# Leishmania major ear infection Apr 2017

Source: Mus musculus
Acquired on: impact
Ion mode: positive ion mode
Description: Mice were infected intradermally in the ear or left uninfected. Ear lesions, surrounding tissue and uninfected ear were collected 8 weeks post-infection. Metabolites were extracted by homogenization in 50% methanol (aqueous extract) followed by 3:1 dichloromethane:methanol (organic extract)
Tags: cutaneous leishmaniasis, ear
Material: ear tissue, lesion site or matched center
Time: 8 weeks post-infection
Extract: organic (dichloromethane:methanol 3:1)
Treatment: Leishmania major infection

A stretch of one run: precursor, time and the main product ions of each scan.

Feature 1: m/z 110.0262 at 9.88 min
75.0029 : 1; 78.0075 : 4; 78.0911 : 1
81.9427 : 1; 84.0105 : 1; 85.0091 : 1
86.0135 : 7; 87.0115 : 100; 87.0415 : 2
87.0973 : 2; 88.0140 : 5; 90.0080 : 1
90.9532 : 5; 92.9566 : 2; 94.0202 : 2
96.0162 : 85; 97.0160 : 7; 98.0142 : 2
99.0247 : 2; 99.9550 : 8; 104.0041 : 1
105.0207 : 10; 106.0210 : 6; 106.9699 : 2

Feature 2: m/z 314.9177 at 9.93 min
84.9675 : 81; 86.1040 : 12; 105.9440 : 15
138.1371 : 14; 158.9744 : 21; 164.9218 : 13
167.9327 : 15; 174.9023 : 35; 190.9631 : 12
209.9515 : 13; 210.9290 : 23; 212.9268 : 11
230.8904 : 13; 232.8895 : 11; 237.8853 : 43
240.9032 : 14; 245.9118 : 25; 248.8977 : 29
251.8898 : 18; 260.9178 : 14; 261.8899 : 22
263.9060 : 100; 264.9129 : 14; 266.9151 : 37
273.8904 : 26; 276.8872 : 12; 277.8935 : 13
281.9186 : 16; 282.9005 : 13; 291.8940 : 14
291.9026 : 17; 292.9064 : 15; 293.8931 : 28
294.9210 : 42; 304.3774 : 17; 312.9281 : 34

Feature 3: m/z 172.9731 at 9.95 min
79.0036 : 19; 80.9994 : 7; 84.0901 : 10
84.9419 : 8; 84.9672 : 100; 88.0178 : 6
88.9621 : 7; 88.9764 : 10; 89.9493 : 7
90.8958 : 6; 90.9170 : 8; 90.9569 : 11
97.0168 : 23; 97.9793 : 12; 98.9553 : 10
98.9760 : 11; 99.0053 : 7; 103.9627 : 6
106.0285 : 8; 107.9572 : 16; 117.9495 : 7
119.9503 : 8; 120.9576 : 12; 120.9892 : 9
121.0297 : 7; 122.0248 : 45; 131.9718 : 13
132.0105 : 15; 133.0133 : 7; 135.9514 : 8
144.0046 : 6; 148.0239 : 12; 149.9504 : 9
150.0222 : 18; 150.9624 : 6; 154.9492 : 7

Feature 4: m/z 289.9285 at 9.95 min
81.0757 : 22; 84.9662 : 100; 104.0158 : 25
120.9928 : 13; 128.9035 : 17; 148.9414 : 13
149.0850 : 16; 151.9851 : 16; 176.9823 : 13
181.9276 : 14; 182.9249 : 17; 186.9423 : 18
189.9776 : 16; 192.9128 : 42; 198.9005 : 21
204.9431 : 17; 210.8851 : 18; 211.9479 : 13
212.9282 : 18; 222.9916 : 14; 229.8847 : 20
234.9506 : 16; 235.9354 : 13; 237.1108 : 14
237.9121 : 18; 238.8878 : 13; 246.9075 : 24
247.9248 : 14; 264.8794 : 20; 264.9108 : 64
265.9119 : 26; 267.9064 : 21; 268.9106 : 16
269.9034 : 17; 277.8920 : 13; 283.9238 : 15

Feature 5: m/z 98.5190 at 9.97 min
78.0083 : 17; 87.0137 : 70; 90.9403 : 9
90.9555 : 18; 95.9678 : 4; 96.0154 : 100

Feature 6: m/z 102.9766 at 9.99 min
77.0243 : 19; 79.0243 : 43; 84.9698 : 31
86.0313 : 19; 86.9928 : 10; 88.0317 : 100
89.0311 : 36; 97.0353 : 97

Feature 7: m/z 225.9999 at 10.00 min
74.9615 : 17; 89.9657 : 6; 90.9548 : 24
93.0769 : 6; 97.9765 : 14; 99.9799 : 9
113.9681 : 12; 115.9933 : 12; 116.9762 : 33
117.9869 : 27; 118.9470 : 32; 126.9750 : 18
127.9687 : 8; 128.9503 : 9; 129.9828 : 12
131.9789 : 9; 135.9531 : 9; 136.9578 : 23
138.9712 : 18; 157.9777 : 8; 158.9891 : 7
159.9780 : 10; 166.9626 : 8; 169.9435 : 8
174.9881 : 100; 175.9912 : 9; 181.9542 : 10
184.9729 : 43; 185.9343 : 6; 185.9756 : 18
186.9607 : 20; 187.9556 : 12; 192.0976 : 7
192.9984 : 8; 201.9520 : 7; 203.9448 : 15

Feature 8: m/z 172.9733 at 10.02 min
84.9425 : 6; 84.9679 : 100; 85.9482 : 6
90.9837 : 12; 99.0120 : 42; 102.9753 : 22
106.9719 : 7; 108.9090 : 5; 108.9931 : 5
113.9447 : 8; 117.0191 : 14; 117.9419 : 5
120.9847 : 15; 121.0283 : 9; 122.0209 : 26
122.9804 : 7; 125.0214 : 7; 125.9721 : 6
126.9780 : 5; 130.9737 : 7; 131.9406 : 12
131.9796 : 6; 132.9638 : 7; 133.9839 : 9
134.0073 : 10; 134.9465 : 6; 135.1198 : 5
138.9591 : 6; 143.9895 : 8; 144.0042 : 8
145.9462 : 6; 150.0192 : 17; 156.9697 : 14
159.9773 : 5; 167.9781 : 7; 168.0101 : 5

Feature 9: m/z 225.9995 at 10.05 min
86.0687 : 12; 93.0762 : 11; 95.9738 : 9
97.9758 : 45; 104.9657 : 14; 107.9574 : 8
108.9631 : 19; 112.9842 : 11; 113.9724 : 15
115.9850 : 9; 116.9794 : 49; 117.9888 : 32
118.9511 : 15; 119.9826 : 20; 122.9749 : 12
126.9737 : 22; 131.9796 : 43; 135.9993 : 10
136.9586 : 31; 138.9758 : 21; 140.9878 : 10
142.9747 : 8; 153.0282 : 9; 154.9754 : 12
156.9807 : 23; 158.9941 : 17; 159.9761 : 17
163.9382 : 11; 174.9901 : 100; 176.9390 : 10
180.9499 : 11; 181.9557 : 16; 184.9750 : 56
186.9616 : 10; 192.1363 : 8; 208.9899 : 10

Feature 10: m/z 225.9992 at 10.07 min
88.9586 : 6; 90.9546 : 14; 97.9739 : 8
107.0638 : 6; 113.9707 : 13; 115.9869 : 8
116.9785 : 55; 118.0811 : 6; 118.9473 : 27
118.9893 : 7; 122.9720 : 11; 128.9544 : 6
131.9806 : 7; 134.9561 : 6; 134.9910 : 7
136.9615 : 27; 138.9651 : 28; 146.9589 : 7
152.9714 : 8; 153.9619 : 9; 156.9805 : 21
158.9931 : 17; 163.0068 : 6; 163.9465 : 8
165.9192 : 6; 165.9620 : 6; 174.9892 : 100
175.9910 : 6; 176.9888 : 8; 178.9595 : 16
180.9499 : 9; 181.9576 : 19; 182.0163 : 8
184.9723 : 49; 186.9906 : 6; 202.9831 : 10

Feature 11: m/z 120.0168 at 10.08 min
78.9911 : 26; 79.9895 : 10; 85.0098 : 14
88.0315 : 13; 88.9604 : 5; 90.9553 : 12
96.9473 : 9; 97.0015 : 100; 97.0168 : 30
104.9973 : 7; 115.0111 : 16

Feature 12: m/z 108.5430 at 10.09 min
86.0120 : 6; 87.0107 : 100; 88.9615 : 4
90.9524 : 3; 93.0166 : 8; 94.0172 : 10
94.9967 : 8; 96.0151 : 62; 97.0168 : 8
99.9525 : 5; 102.0209 : 8; 104.0016 : 44
105.0216 : 7

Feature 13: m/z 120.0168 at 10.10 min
78.9955 : 33; 79.0645 : 11; 84.9697 : 8
85.9491 : 6; 89.9588 : 7; 90.9542 : 10
96.9474 : 7; 97.0033 : 100; 98.0006 : 8
98.0747 : 12; 98.8652 : 4; 103.0619 : 11
115.0110 : 19; 120.0161 : 7

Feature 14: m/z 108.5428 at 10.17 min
78.0083 : 14; 83.0033 : 10; 84.0143 : 12
87.0104 : 72; 90.9552 : 7; 91.9559 : 6
96.0164 : 100; 98.9625 : 9; 99.9526 : 7
100.9944 : 8; 104.0029 : 12; 105.0176 : 15

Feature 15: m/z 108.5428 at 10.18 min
84.0085 : 5; 87.0119 : 87; 95.0172 : 16
96.0176 : 100; 96.9947 : 13; 97.9505 : 10
99.9547 : 25; 104.0211 : 12

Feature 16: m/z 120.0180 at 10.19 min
76.9394 : 6; 78.9938 : 6; 86.0266 : 11
97.0007 : 100; 97.0355 : 16; 105.9969 : 4
115.0129 : 20

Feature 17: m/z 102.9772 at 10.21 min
77.0226 : 30; 79.0257 : 36; 81.0212 : 13
84.9630 : 17; 86.0306 : 14; 88.0312 : 100
88.0992 : 17; 93.0282 : 10; 97.0340 : 17
99.0335 : 16; 100.0385 : 13

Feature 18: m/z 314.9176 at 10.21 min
84.9683 : 100; 150.9413 : 9; 164.9175 : 16
174.0988 : 10; 174.9026 : 26; 176.9449 : 12
182.9335 : 29; 192.9206 : 15; 197.1032 : 12
201.8671 : 9; 210.9288 : 15; 221.0831 : 12
229.8987 : 10; 231.8882 : 10; 238.9625 : 9
244.0489 : 10; 247.9103 : 23; 248.9025 : 17
254.9125 : 12; 258.8971 : 13; 260.8649 : 18
261.8931 : 11; 263.8596 : 12; 263.9062 : 42
264.9134 : 23; 265.9028 : 14; 266.9107 : 17
273.8911 : 22; 276.9082 : 13; 278.9104 : 10
286.9059 : 15; 291.9022 : 17; 294.9215 : 65
296.9261 : 12; 304.8870 : 12; 312.9310 : 40

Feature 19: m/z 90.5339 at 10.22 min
79.0275 : 35; 87.0148 : 74; 88.0348 : 100

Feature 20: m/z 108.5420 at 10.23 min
79.0083 : 10; 84.0117 : 10; 86.0146 : 18
86.1087 : 8; 87.0121 : 100; 89.9335 : 9
90.9549 : 15; 94.9278 : 5; 94.9977 : 16
95.0180 : 10; 96.0171 : 67; 97.0136 : 8
99.9459 : 8; 104.0033 : 33; 105.0219 : 4

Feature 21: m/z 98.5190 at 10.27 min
86.9890 : 8; 87.0123 : 100; 88.0098 : 7
88.0304 : 22; 88.9595 : 8; 90.9537 : 28
95.0200 : 9; 96.0170 : 90; 97.0175 : 7

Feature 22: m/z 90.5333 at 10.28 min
75.5042 : 8; 76.5232 : 100; 77.8683 : 7
79.0272 : 8; 80.6838 : 5; 85.5286 : 62
87.5109 : 8; 87.5253 : 9; 88.1927 : 8

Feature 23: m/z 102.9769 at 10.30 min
79.0253 : 23; 84.9668 : 100; 88.0281 : 90
97.0347 : 60; 100.0366 : 36

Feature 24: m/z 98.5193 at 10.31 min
79.0232 : 6; 82.0728 : 7; 86.0287 : 7
87.0120 : 100; 88.0126 : 7; 88.0300 : 6
90.9553 : 18; 94.9953 : 6; 96.0162 : 61
97.0189 : 10

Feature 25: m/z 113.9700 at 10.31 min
74.9332 : 4; 74.9471 : 3; 86.0298 : 5
90.9553 : 100; 92.9499 : 8; 93.0149 : 5
97.0410 : 9; 98.1013 : 5; 99.9425 : 5
100.9492 : 17; 108.9640 : 35; 110.9659 : 6
110.9803 : 4

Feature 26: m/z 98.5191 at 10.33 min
78.0076 : 14; 79.0254 : 6; 80.9906 : 4
87.0112 : 100; 88.0311 : 15; 90.9555 : 23
93.0136 : 7; 93.9622 : 5; 94.9379 : 7
94.9972 : 14; 96.0167 : 94

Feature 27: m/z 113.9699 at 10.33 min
74.9434 : 16; 89.9558 : 5; 90.9548 : 100
100.0101 : 8; 100.9495 : 11; 108.9641 : 44
112.0133 : 8; 113.9676 : 12

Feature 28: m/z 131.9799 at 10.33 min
75.0344 : 18; 79.0078 : 10; 84.0239 : 7
84.9667 : 12; 86.1016 : 30; 88.0214 : 13
88.9580 : 9; 89.9479 : 10; 90.9552 : 100
91.0131 : 11; 97.0123 : 9; 99.0054 : 13
100.9434 : 10; 105.0767 : 16; 105.9943 : 18
106.1345 : 8; 108.9627 : 23; 115.9702 : 12
116.9778 : 12; 117.0178 : 11; 124.9813 : 18
126.9643 : 8; 130.0552 : 14; 130.0768 : 6
131.9807 : 23

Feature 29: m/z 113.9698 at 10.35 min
74.9441 : 5; 90.9548 : 100; 91.0073 : 5
91.9711 : 6; 92.9540 : 4; 96.0121 : 4
100.9502 : 18; 107.9672 : 4; 108.9642 : 45
110.9816 : 7; 113.9730 : 7

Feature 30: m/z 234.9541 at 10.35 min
74.9602 : 5; 82.9912 : 6; 90.9544 : 14
97.9767 : 5; 100.9951 : 8; 122.9752 : 8
132.1117 : 7; 132.9686 : 9; 156.9766 : 5
160.9133 : 6; 161.9374 : 5; 167.0297 : 12
167.8913 : 6; 167.9451 : 7; 169.9349 : 31
178.9549 : 6; 179.9313 : 6; 183.9161 : 17
183.9933 : 8; 185.9297 : 11; 185.9551 : 8
186.9397 : 10; 187.9374 : 9; 195.9169 : 7
198.9312 : 7; 201.9101 : 8; 203.9393 : 28
204.9525 : 15; 205.9497 : 6; 208.9266 : 7
210.9580 : 7; 212.9422 : 6; 213.9212 : 16
216.9432 : 24; 217.9478 : 6; 234.9557 : 100

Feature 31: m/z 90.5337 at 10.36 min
77.0263 : 93; 87.0078 : 100; 88.0088 : 62

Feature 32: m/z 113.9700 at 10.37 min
88.0228 : 4; 90.8764 : 5; 90.9553 : 100
91.0517 : 4; 93.0264 : 8; 97.0075 : 5
100.9491 : 21; 102.9549 : 4; 106.9715 : 8
108.9641 : 71; 109.9650 : 8; 111.9613 : 7
113.9692 : 12

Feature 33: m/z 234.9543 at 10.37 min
104.0014 : 9; 105.0752 : 5; 114.9591 : 5
115.0094 : 6; 119.0053 : 5; 137.9731 : 5
142.9967 : 8; 148.9955 : 8; 150.9177 : 8
156.9816 : 5; 160.9161 : 10; 161.9009 : 5
167.9188 : 11; 167.9439 : 7; 168.8675 : 6
168.9257 : 9; 169.9313 : 13; 174.9891 : 6
177.0086 : 5; 178.9256 : 5; 183.9159 : 12
185.9306 : 6; 186.9361 : 21; 187.9870 : 5
198.9364 : 8; 200.9566 : 6; 202.0044 : 7
203.9429 : 34; 204.9584 : 8; 210.9523 : 8
213.9286 : 9; 214.9212 : 6; 216.9471 : 44
218.9369 : 7; 219.9424 : 15; 234.9565 : 100

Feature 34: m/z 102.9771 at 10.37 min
74.9835 : 36; 77.0271 : 36; 77.9508 : 16
79.0261 : 73; 84.9694 : 21; 86.0289 : 14
88.0308 : 91; 97.0351 : 100; 102.9742 : 27

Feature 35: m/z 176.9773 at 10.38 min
79.0051 : 37; 84.9543 : 11; 84.9681 : 63
86.0021 : 9; 88.9572 : 15; 89.9486 : 13
90.9579 : 34; 91.0050 : 13; 91.9610 : 14
95.0173 : 34; 97.0140 : 100; 100.9528 : 10
101.9569 : 9; 106.9985 : 41; 107.9549 : 20
108.9618 : 10; 113.9654 : 23; 116.9988 : 11
118.9487 : 10; 120.0276 : 11; 125.0073 : 74
125.9663 : 10; 127.0039 : 12; 130.0143 : 9
130.9704 : 12; 131.9784 : 31; 132.9765 : 10
134.9480 : 50; 140.9619 : 12; 146.9411 : 11
149.0196 : 11; 158.9776 : 20; 159.9779 : 12
170.9685 : 14; 171.0280 : 11; 174.9860 : 15

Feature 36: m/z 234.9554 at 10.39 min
105.0506 : 5; 134.9819 : 5; 152.9569 : 6
158.9387 : 7; 158.9942 : 11; 160.9149 : 6
166.9621 : 6; 167.9242 : 10; 168.9303 : 12
168.9805 : 12; 169.9365 : 16; 174.9869 : 10
176.9421 : 7; 177.9076 : 6; 184.9451 : 7
186.9130 : 6; 186.9400 : 25; 187.9417 : 7
188.9542 : 7; 195.9062 : 6; 195.9462 : 6
196.9211 : 10; 196.9487 : 7; 197.8855 : 8
198.9127 : 7; 198.9337 : 22; 200.9314 : 7
200.9511 : 6; 201.9047 : 6; 201.9364 : 10
203.9409 : 24; 204.9390 : 6; 213.9253 : 7
216.9469 : 35; 218.9464 : 11; 234.9537 : 100

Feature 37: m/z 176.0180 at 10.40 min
79.0070 : 41; 84.9680 : 58; 88.9602 : 30
88.9983 : 29; 90.9540 : 24; 95.0179 : 37
97.0134 : 100; 102.0218 : 24; 102.9764 : 25
104.0177 : 17; 105.0507 : 22; 106.0762 : 18
106.9992 : 69; 116.0116 : 19; 116.9803 : 39
120.9876 : 16; 122.9542 : 20; 125.0077 : 51
131.0082 : 19; 131.9831 : 32; 133.9861 : 23
134.9467 : 34; 136.9600 : 26; 138.0993 : 19
138.9609 : 27; 142.0727 : 22; 149.0344 : 21
152.9581 : 66; 152.9944 : 35; 156.9309 : 23
156.9650 : 99; 158.9762 : 36; 159.0233 : 18
159.9740 : 18; 170.9703 : 28; 172.9643 : 23

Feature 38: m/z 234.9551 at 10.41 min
84.9664 : 11; 98.9964 : 11; 104.9622 : 10
120.9647 : 17; 150.9727 : 24; 152.9101 : 10
161.9236 : 12; 166.9310 : 14; 167.9167 : 10
168.9271 : 19; 169.9375 : 55; 170.9218 : 19
174.9921 : 23; 178.9240 : 13; 179.9303 : 12
180.9301 : 11; 182.9041 : 13; 182.9873 : 13
183.9179 : 14; 185.9324 : 19; 186.9352 : 19
191.9466 : 18; 192.9611 : 14; 195.9185 : 12
196.9339 : 11; 198.9297 : 27; 201.9255 : 26
203.9411 : 53; 204.9483 : 58; 210.9329 : 16
213.9292 : 42; 216.9433 : 25; 219.9400 : 24
221.9282 : 14; 231.9379 : 14; 234.9550 : 100

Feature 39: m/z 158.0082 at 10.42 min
76.9337 : 4; 79.0056 : 49; 81.0199 : 3
83.9491 : 5; 84.9709 : 5; 88.9976 : 7
90.9548 : 33; 90.9854 : 4; 92.9554 : 3
97.0144 : 100; 97.9746 : 12; 98.0035 : 4
101.9602 : 3; 103.9984 : 9; 106.9710 : 6
106.9974 : 24; 108.9648 : 5; 111.9758 : 6
113.9717 : 12; 115.0325 : 4; 115.9753 : 6
116.9767 : 17; 117.9407 : 4; 118.9513 : 10
125.0099 : 22; 125.9652 : 5; 128.9575 : 6
129.9869 : 4; 130.9871 : 4; 131.9796 : 3
133.9282 : 5; 133.9861 : 54; 136.9570 : 3
142.9913 : 49; 149.9927 : 5; 152.9550 : 4

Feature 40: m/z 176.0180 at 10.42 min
79.0057 : 35; 84.9533 : 15; 84.9670 : 100
86.0114 : 22; 88.0218 : 19; 88.9601 : 15
89.0012 : 12; 89.9455 : 17; 92.9062 : 10
92.9935 : 14; 95.0529 : 16; 97.0137 : 80
106.9790 : 14; 106.9979 : 61; 109.0737 : 12
110.9135 : 15; 111.9777 : 14; 117.9445 : 14
119.9709 : 10; 120.9554 : 20; 125.0113 : 37
126.9755 : 11; 130.0162 : 15; 131.9789 : 23
134.9805 : 13; 142.0568 : 14; 151.9674 : 9
152.9899 : 13; 156.9509 : 11; 156.9795 : 17
157.9875 : 29; 158.9769 : 26; 168.9722 : 10
172.9715 : 19
